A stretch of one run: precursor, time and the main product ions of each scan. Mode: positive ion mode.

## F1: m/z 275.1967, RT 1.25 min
69.071  14
85.065  63
102.092  17
112.076  21
114.092  30
142.087  15
162.113  72
198.149  13
257.186  18
258.170  100

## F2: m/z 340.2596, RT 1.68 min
69.070  19
96.081  70
113.108  29
114.092  100
209.165  75
226.191  10
227.175  53
228.160  8
322.249  42
340.258  90

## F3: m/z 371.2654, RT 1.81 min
74.097  16
91.058  16
96.081  36
114.092  100
128.071  33
131.118  16
227.175  99
244.202  38
354.238  16
371.263  76

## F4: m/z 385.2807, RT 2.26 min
96.081  23
114.092  100
209.165  22
227.175  32
255.171  27
272.197  21
340.259  12
357.286  10
368.253  13
385.279  55

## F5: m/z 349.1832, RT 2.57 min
74.097  10
185.096  7
201.090  7
257.080  6
257.118  6
285.114  10
303.129  10
331.087  6
331.127  12
349.182  100

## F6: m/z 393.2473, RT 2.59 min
74.097  72
219.988  96
227.106  73
241.087  72
255.101  84
301.109  75
329.104  79
347.115  89
375.109  91
375.152  100

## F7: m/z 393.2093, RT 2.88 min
74.097  14
213.090  7
255.100  9
283.097  7
301.107  8
329.101  11
347.115  9
375.105  12
375.153  9
393.207  100

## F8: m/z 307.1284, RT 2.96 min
114.091  33
124.076  25
140.071  27
159.080  25
201.092  26
215.106  28
243.103  28
261.118  30
289.115  34
307.127  100

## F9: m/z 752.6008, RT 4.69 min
96.081  5
114.092  23
209.165  15
228.159  9
322.249  13
435.333  8
548.418  11
566.429  5
661.501  34
679.511  100

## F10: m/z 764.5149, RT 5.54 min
114.092  6
224.216  4
418.417  4
549.271  4
732.486  60
764.515  100

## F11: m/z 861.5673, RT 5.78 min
303.309  7
303.342  8
406.418  5
733.519  12
861.566  100

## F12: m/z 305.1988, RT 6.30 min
57.071  3
91.031  17
108.058  13
114.092  100
159.117  4
171.117  3
203.131  4
204.115  57
221.142  32
259.169  4

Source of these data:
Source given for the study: environmental samples
MS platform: Q Exactive HF
Preparation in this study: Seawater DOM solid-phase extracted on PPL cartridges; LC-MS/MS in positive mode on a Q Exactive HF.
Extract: PPL solid-phase extraction
Material: seawater dissolved organic matter
Method: LC-MS/MS positive mode, Q Exactive HF
Setting: incubation experiment E1
Project: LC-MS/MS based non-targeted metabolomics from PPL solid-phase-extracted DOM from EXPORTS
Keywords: DOM, LC-MS/MS
